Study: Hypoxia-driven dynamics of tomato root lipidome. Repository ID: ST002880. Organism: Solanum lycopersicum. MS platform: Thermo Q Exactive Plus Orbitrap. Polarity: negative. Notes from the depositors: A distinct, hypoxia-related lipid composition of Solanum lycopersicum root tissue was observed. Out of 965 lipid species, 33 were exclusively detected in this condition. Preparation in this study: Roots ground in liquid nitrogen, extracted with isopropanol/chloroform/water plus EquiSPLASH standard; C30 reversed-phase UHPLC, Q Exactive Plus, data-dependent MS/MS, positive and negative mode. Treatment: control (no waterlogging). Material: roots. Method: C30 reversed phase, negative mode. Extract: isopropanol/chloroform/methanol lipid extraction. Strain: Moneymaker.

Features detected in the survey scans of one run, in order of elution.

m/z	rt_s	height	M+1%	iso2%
190.9203	601	8.2e4	-	-
101.9400	601	8.0e4	-	-
117.9349	602	4.7e5	-	-
133.9223	602	2.7e5	-	-
131.9143	602	1.7e5	-	-
729.4713	602	1.6e5	51	12
160.8916	602	6.6e4	-	-
113.9248	602	3.3e5	-	-
100.9245	602	2.0e5	9	-
112.9802	602	1.7e5	-	-
200.8581	602	1.1e5	-	-
199.8503	602	8.2e4	-	-
142.9278	602	3.2e5	-	-
258.9007	602	3.0e5	-	-
336.8556	602	5.8e4	-	-
618.4773	603	1.1e5	36	-
162.8923	603	9.0e4	-	-
210.9158	603	6.1e4	-	-
159.8928	603	6.0e4	-	-
764.4873	604	4.2e5	43	12
112.9804	606	1.5e5	-	-
112.9808	606	1.2e5	-	-
257.9084	606	8.6e4	-	-
824.5446	607	1.5e5	47	14
341.8573	607	6.2e4	-	-
206.8826	608	5.6e4	-	-
145.9300	608	2.3e5	-	-
800.5359	608	9.0e4	21	-
778.5030	610	8.1e4	52	-
799.5327	610	3.0e5	-	-
920.5954	610	2.1e5	62	20
130.9277	610	1.4e5	-	-
160.8916	610	6.1e4	-	-
118.9229	611	3.2e5	-	-
113.9248	611	3.1e5	-	-
114.9327	611	2.0e5	-	-
722.4768	611	2.0e5	48	15
112.9800	611	1.6e5	-	-
160.9173	611	9.9e4	-	-
180.9724	611	6.6e4	-	-
261.9141	611	5.6e4	-	-
207.0503	612	9.1e4	-	-
112.9458	613	1.5e5	-	-
156.9799	614	3.4e5	5	-
752.5236	614	1.3e5	52	11
101.9226	614	5.7e4	-	-
117.9177	614	2.0e5	-	-
112.9803	614	1.6e5	-	-
567.3902	614	1.4e5	-	-
729.4712	614	1.4e5	-	-
134.9205	614	7.6e4	-	-
957.5792	615	7.6e4	60	18
523.3638	615	6.1e4	29	-
113.0232	615	1.8e5	-	-
113.0223	616	1.4e5	-	-
112.9443	616	1.2e5	-	-
456.2186	616	6.0e4	-	-
793.5115	617	7.6e4	-	-
815.4985	618	3.7e5	50	17
121.0281	618	1.3e5	-	-
103.0386	618	9.9e4	-	-
113.9875	618	5.0e5	-	-
841.5134	618	2.1e5	46	17
652.4561	618	2.0e5	34	-
717.4714	618	1.8e5	45	13
744.5269	618	1.5e5	50	-
696.4611	618	6.4e4	43	-
684.4611	619	2.1e5	45	10
248.9602	620	1.7e5	-	-
776.5532	620	1.6e5	57	13
594.4350	620	1.6e5	53	15
146.9223	621	1.1e5	-	-
526.4475	621	1.1e5	43	12
819.5012	622	9.0e4	45	15
794.4974	623	1.4e5	64	14
877.2158	623	1.1e5	68	56
100.9321	627	3.5e5	-	-
887.5137	628	4.0e5	53	17
112.9806	628	6.9e4	-	-
112.9453	628	6.5e4	-	-
145.0494	629	1.7e5	-	-
145.9224	629	1.6e5	13	-
841.5131	630	2.0e5	-	-
710.4765	634	8.0e4	-	-
100.9321	636	3.7e5	-	-
836.5167	637	8.5e4	50	-
231.9313	638	1.8e5	-	-
933.5041	638	1.6e5	58	23
112.9804	638	6.1e4	-	-
877.2157	638	1.8e5	80	77
146.9222	640	1.0e5	-	-
112.9802	640	8.3e4	-	-
113.0229	640	1.3e5	-	-
789.5152	640	7.5e4	53	-
798.5291	641	7.8e4	45	17
116.9195	642	4.2e5	-	-
117.9349	642	2.4e5	-	-
113.9248	642	1.6e5	-	-
158.9897	642	7.2e4	-	-
113.9875	643	4.1e5	-	-
145.9224	643	3.5e5	-	-
226.9780	643	1.5e5	6	-
112.9804	643	1.2e5	-	-
739.4560	643	8.5e4	35	-
710.4764	643	8.2e4	-	-
792.5358	643	5.9e4	26	-
212.9102	644	2.2e5	-	-
112.9449	644	1.2e5	-	-
100.9244	644	8.9e4	-	-
173.9253	644	7.5e4	-	-
156.9799	644	2.0e5	-	-
112.9799	644	1.3e5	-	-
118.9228	645	9.9e4	-	-
112.9874	645	7.6e4	-	-
812.5453	645	1.5e5	51	20
756.4821	646	3.1e5	47	-
145.0494	646	1.8e5	-	-
113.0228	646	1.3e5	-	-
782.4980	646	8.0e4	41	15
134.8933	648	1.8e5	-	-
113.9248	649	1.4e5	-	-
765.5158	649	7.6e4	40	21
112.9456	650	7.2e4	-	-
736.5617	650	5.6e4	-	-
600.4669	651	6.8e4	37	-
819.5017	651	1.7e5	52	14
113.0229	651	1.0e5	-	-
136.8903	651	7.1e4	-	-
146.9223	652	9.6e4	-	-
740.5269	652	8.6e4	45	14
112.9805	653	7.9e4	-	-
112.9802	653	7.8e4	-	-
791.5313	655	1.4e5	48	13
146.9221	655	1.0e5	-	-
885.4217	656	5.7e4	-	-
369.3373	656	3.0e5	23	-
146.9223	656	1.2e5	-	-
736.4381	656	6.1e4	46	-
698.4768	658	3.3e5	42	-
113.0232	659	8.0e4	-	-
112.9808	661	7.3e4	-	-
774.5291	662	3.4e5	-	-
149.9357	662	3.4e5	-	-
194.0814	662	7.4e4	-	-
116.9196	663	4.0e5	-	-
112.9450	663	7.3e4	-	-
769.5024	665	3.3e5	-	-
156.9799	665	2.8e5	-	-
731.4869	665	1.6e5	-	-
746.4964	665	5.8e4	-	-
770.5057	666	1.4e5	-	-
843.4118	666	5.9e4	75	16
829.5118	666	9.6e4	54	-
112.9801	666	7.6e4	-	-
766.5026	667	4.0e5	48	12
740.4875	668	1.4e5	54	18
838.5602	670	4.1e5	53	16
113.0229	670	1.1e5	-	-
112.9802	670	9.6e4	-	-
118.9254	670	7.1e4	-	-
487.3791	670	5.9e4	35	-
113.9248	671	2.3e5	-	-
130.9276	671	8.3e4	-	-
858.4670	672	6.5e4	-	-
117.9176	672	1.3e5	-	-
780.5185	672	8.9e4	52	13
748.5137	674	3.3e5	44	33
146.9222	674	1.0e5	-	-
870.5252	674	9.7e4	75	-
815.4604	674	6.0e4	45	-
116.9196	677	4.2e5	-	-
156.9799	679	4.1e5	-	-
113.9248	679	2.7e5	-	-
586.4687	679	1.9e5	40	10
101.9322	679	1.5e5	-	-
121.0281	679	1.4e5	-	-
732.4906	679	7.7e4	-	-
134.9205	679	7.1e4	-	-
117.9349	679	3.8e5	-	-
133.9223	679	2.2e5	11	-
112.9801	679	1.3e5	-	-
112.9874	679	1.1e5	-	-
700.4461	679	9.4e4	53	-
142.9277	681	2.3e5	-	-
113.0235	681	1.3e5	-	-
101.9399	681	5.6e4	-	-
113.9875	681	4.2e5	-	-
724.4925	681	2.4e5	44	-
112.9883	681	1.5e5	-	-
654.4564	682	1.5e5	41	-
112.9444	682	1.0e5	-	-
795.5270	682	6.5e4	-	-
145.0494	682	1.9e5	-	-
728.4781	683	8.5e4	56	22
817.5142	684	3.2e5	48	16
113.9248	684	2.8e5	-	-
118.9228	684	2.2e5	-	-
131.9143	684	1.3e5	-	-
130.9277	684	1.0e5	-	-
162.8923	684	6.6e4	-	-
